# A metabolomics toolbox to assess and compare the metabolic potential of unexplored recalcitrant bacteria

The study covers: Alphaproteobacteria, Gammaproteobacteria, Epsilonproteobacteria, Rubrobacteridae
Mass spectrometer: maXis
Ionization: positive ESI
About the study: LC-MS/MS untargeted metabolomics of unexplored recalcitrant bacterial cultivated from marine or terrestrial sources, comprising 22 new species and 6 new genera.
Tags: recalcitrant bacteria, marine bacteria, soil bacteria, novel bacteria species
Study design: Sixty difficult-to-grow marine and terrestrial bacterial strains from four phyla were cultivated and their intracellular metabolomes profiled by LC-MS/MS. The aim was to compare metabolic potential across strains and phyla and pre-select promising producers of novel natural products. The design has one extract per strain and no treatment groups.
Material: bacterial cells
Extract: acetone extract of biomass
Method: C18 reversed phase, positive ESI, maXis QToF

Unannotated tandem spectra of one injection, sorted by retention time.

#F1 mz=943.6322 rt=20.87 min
# LARGE
943.6328
# SMALL
199.1335 230.1389 283.2639 309.2792

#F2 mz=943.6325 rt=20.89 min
# LARGE
943.6312
# SMALL
199.1329 200.1368 226.9518 230.1386 283.2621 309.2773 429.3318 941.6550

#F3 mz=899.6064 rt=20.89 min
# LARGE
899.6052
# SMALL
226.9513 227.2000 283.2642

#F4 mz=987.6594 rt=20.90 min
# LARGE
987.6570
# SMALL
199.1334 200.1377 226.9517 230.1379 283.2631 309.2788 705.4057 985.6637

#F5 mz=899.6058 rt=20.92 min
# LARGE
899.6056
# SMALL
230.1383 283.2643 309.2783 897.5906

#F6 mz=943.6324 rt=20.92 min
# LARGE
943.6320
# SMALL
199.1330 230.1381 283.2634 941.6502

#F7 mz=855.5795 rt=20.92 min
# LARGE
855.5789
# SMALL
90.9774 158.9644 226.9521 651.3996

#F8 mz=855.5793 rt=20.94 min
# LARGE
855.5798
# SMALL
90.9768 158.9653 226.9512 651.3990

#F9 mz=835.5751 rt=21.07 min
# LARGE
835.5755
# SMALL
90.9766 226.9524 230.1382 309.2793 362.9283 430.9144 551.3033 833.5599

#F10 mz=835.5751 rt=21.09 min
# LARGE
835.5754
# SMALL
90.9770 226.9520 230.1388 309.2798 362.9259 430.9148 551.3043 833.5579

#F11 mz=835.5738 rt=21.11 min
# LARGE
835.5746
# SMALL
90.9769 226.9523 309.2786 362.9275 551.3026 833.5450

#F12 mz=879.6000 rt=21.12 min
# LARGE
879.6003
# SMALL
226.9511 595.3281 877.5809

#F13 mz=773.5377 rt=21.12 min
# LARGE
773.5379
# SMALL
90.9770 226.9515 362.9264 430.9148 463.2519

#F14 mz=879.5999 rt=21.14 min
# LARGE
879.6008
# SMALL
226.9524 595.3297 877.5732

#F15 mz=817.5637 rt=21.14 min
# LARGE
817.5629
# SMALL
226.9518 507.2771 747.5200 815.5593 816.0603

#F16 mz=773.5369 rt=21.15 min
# LARGE
773.5374
# SMALL
90.9767 158.9642 226.9515 362.9242 430.9152

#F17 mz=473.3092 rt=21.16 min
# LARGE
473.3083
# SMALL
135.0032 311.2942 312.2975

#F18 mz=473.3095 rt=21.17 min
# LARGE
473.3083
# SMALL
200.9539 311.2945 312.2999

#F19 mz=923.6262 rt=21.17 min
# LARGE
923.6261
# SMALL
90.9769 226.9515 309.2789 311.2954 312.2970 639.3545 921.5940

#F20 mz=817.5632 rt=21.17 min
# LARGE
817.5646
# SMALL
226.9520 507.2785 579.2996 815.5590

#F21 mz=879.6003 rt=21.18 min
# LARGE
879.6003
# SMALL
226.9520 595.3282 877.5653

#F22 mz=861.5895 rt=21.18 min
# LARGE
861.5908
# SMALL
551.3036 665.3708 791.5495

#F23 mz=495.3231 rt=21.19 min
# LARGE
495.3218
# SMALL
90.9775 226.9526 311.2955 312.2983 464.3034

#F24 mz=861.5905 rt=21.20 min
# LARGE
861.5906
# SMALL
226.9516 551.3044 623.3228

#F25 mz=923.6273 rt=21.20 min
# LARGE
923.6268
# SMALL
90.9767 226.9524 311.2939 312.2988 639.3555 640.3591 921.5913

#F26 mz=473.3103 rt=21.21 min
# LARGE
473.3082
# SMALL
311.2951

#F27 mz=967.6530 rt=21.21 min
# LARGE
967.6541
# SMALL
90.9771 226.9516 309.2782 311.2928 312.2981 683.3818 684.3848 965.6235

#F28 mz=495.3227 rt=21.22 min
# LARGE
495.3217
# SMALL
90.9771 226.9520 311.2952 312.2982 464.3029

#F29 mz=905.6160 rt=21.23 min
# LARGE
905.6169
# SMALL
90.9771 158.9651 226.9524 338.3149 362.9268 430.9148 595.3300 596.3320 667.3510 835.5715 903.6024

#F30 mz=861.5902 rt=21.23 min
# LARGE
861.5901
# SMALL
90.9768 226.9511 441.2958 551.3053 623.3246
